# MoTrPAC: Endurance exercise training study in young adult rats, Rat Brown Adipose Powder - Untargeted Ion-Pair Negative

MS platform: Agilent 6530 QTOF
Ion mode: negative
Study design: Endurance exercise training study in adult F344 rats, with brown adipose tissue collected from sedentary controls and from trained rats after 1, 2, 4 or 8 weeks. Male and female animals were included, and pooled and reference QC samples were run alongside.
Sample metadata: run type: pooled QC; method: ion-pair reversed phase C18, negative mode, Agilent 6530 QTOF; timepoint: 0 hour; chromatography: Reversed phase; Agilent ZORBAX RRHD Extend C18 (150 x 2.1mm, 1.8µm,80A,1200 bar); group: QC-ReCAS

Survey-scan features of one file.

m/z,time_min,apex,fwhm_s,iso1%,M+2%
207.012,11.31,3.3e3,5,-,-
1071.173,11.31,3.0e3,6,43,26
259.002,11.31,2.6e3,5,-,-
996.742,11.33,5.4e3,19,-,-
618.205,11.33,4.2e3,5,28,12
1166.697,11.33,4.0e3,16,-,-
953.043,11.33,2.9e3,15,26,-
990.724,11.33,2.1e3,16,-,-
1160.680,11.33,1.9e3,14,-,-
911.764,11.34,6.6e3,20,8,9
602.210,11.34,5.6e3,10,39,17
310.905,11.34,2.8e3,8,-,-
826.787,11.36,7.9e3,15,-,-
586.216,11.36,3.8e3,4,-,-
395.883,11.36,3.5e3,9,-,-
735.792,11.36,2.7e3,14,-,-
231.944,11.38,6.5e3,49,-,-
225.927,11.38,6.3e3,10,-,-
868.064,11.38,2.7e3,18,-,-
321.044,11.39,7.5e3,5,23,-
766.109,11.39,3.2e3,6,31,-
585.249,11.39,2.9e3,5,-,-
297.098,11.41,2.8e3,6,-,-
259.001,11.41,2.1e3,12,-,-
478.187,11.44,2.1e3,6,-,-
143.108,11.44,1.8e3,4,-,-
399.323,11.46,6.4e3,7,25,11
415.213,11.46,3.3e3,6,19,-
607.149,11.46,2.1e3,5,-,-
549.170,11.48,2.9e3,5,28,-
402.298,11.49,5.8e3,9,33,-
226.996,11.49,3.5e3,14,-,-
339.302,11.49,3.4e3,7,-,-
808.118,11.51,4.5e3,6,20,-
882.078,11.53,3.3e3,8,31,-
712.125,11.53,2.8e3,6,-,-
1052.033,11.53,2.6e3,7,-,-
1137.014,11.53,2.1e3,7,29,-
627.146,11.53,1.8e3,7,-,-
369.240,11.54,2.9e3,7,16,-
967.055,11.54,2.9e3,9,26,-
797.102,11.54,2.6e3,7,41,-
919.023,11.56,4.7e3,7,34,11
360.240,11.56,3.0e3,5,-,-
733.807,11.56,2.4e3,7,34,-
343.260,11.66,3.1e3,7,-,-
477.184,11.68,7.1e3,5,21,-
168.990,11.69,6.8e3,6,-,-
499.187,11.69,1.9e3,5,-,-
357.312,11.74,3.8e3,8,29,-
465.229,11.78,3.1e3,5,34,-
485.335,11.79,3.2e3,9,32,-
259.001,11.84,2.8e3,9,-,-
244.986,11.91,4.1e3,10,-,-
1081.719,11.94,4.7e3,30,-,-
1166.697,11.94,3.7e3,19,-,-
343.261,11.97,4.4e3,9,27,-
180.990,11.97,2.8e3,11,-,-
276.992,11.97,2.6e3,7,-,-
291.008,11.97,2.0e3,8,-,-
911.764,11.99,6.3e3,32,-,-
509.191,11.99,2.2e3,8,29,-
357.312,12.01,3.9e3,9,26,-
996.742,12.02,5.6e3,32,-,-
1038.019,12.04,2.1e3,21,-,-
339.302,12.07,4.8e3,7,-,-
432.272,12.09,7.3e3,7,24,-
1075.702,12.09,2.2e3,6,-,-
990.726,12.11,3.4e3,5,-,-
1160.678,12.11,3.0e3,5,-,-
387.026,12.11,1.9e3,18,-,-
143.992,12.12,3.3e3,17,-,-
422.999,12.12,2.4e3,5,-,-
381.010,12.14,7.2e3,8,16,17
383.984,12.14,6.3e3,6,-,-
222.953,12.14,5.6e3,13,-,-
301.981,12.14,4.9e3,11,-,-
465.988,12.14,4.6e3,7,-,-
463.013,12.14,4.5e3,8,18,-
456.997,12.14,4.2e3,9,27,-
984.708,12.14,3.5e3,20,-,-
541.975,12.14,2.6e3,7,-,-
386.960,12.14,2.3e3,16,-,-
545.016,12.14,2.0e3,5,-,-
374.993,12.16,7.6e3,7,18,-
377.967,12.16,5.5e3,7,-,-
644.799,12.16,4.6e3,12,-,-
814.753,12.16,3.4e3,12,-,-
430.329,12.16,2.8e3,6,-,-
539.002,12.16,2.8e3,7,-,-
468.962,12.16,2.4e3,13,-,-
644.095,12.16,2.3e3,9,-,-
723.054,12.16,1.8e3,11,-,-
559.820,12.17,3.8e3,9,-,-
729.776,12.17,3.3e3,14,-,-
459.971,12.17,3.3e3,8,-,-
380.942,12.17,2.8e3,9,-,-
474.843,12.19,3.8e3,8,-,-
808.029,12.19,3.1e3,8,30,-
389.866,12.19,2.9e3,9,-,-
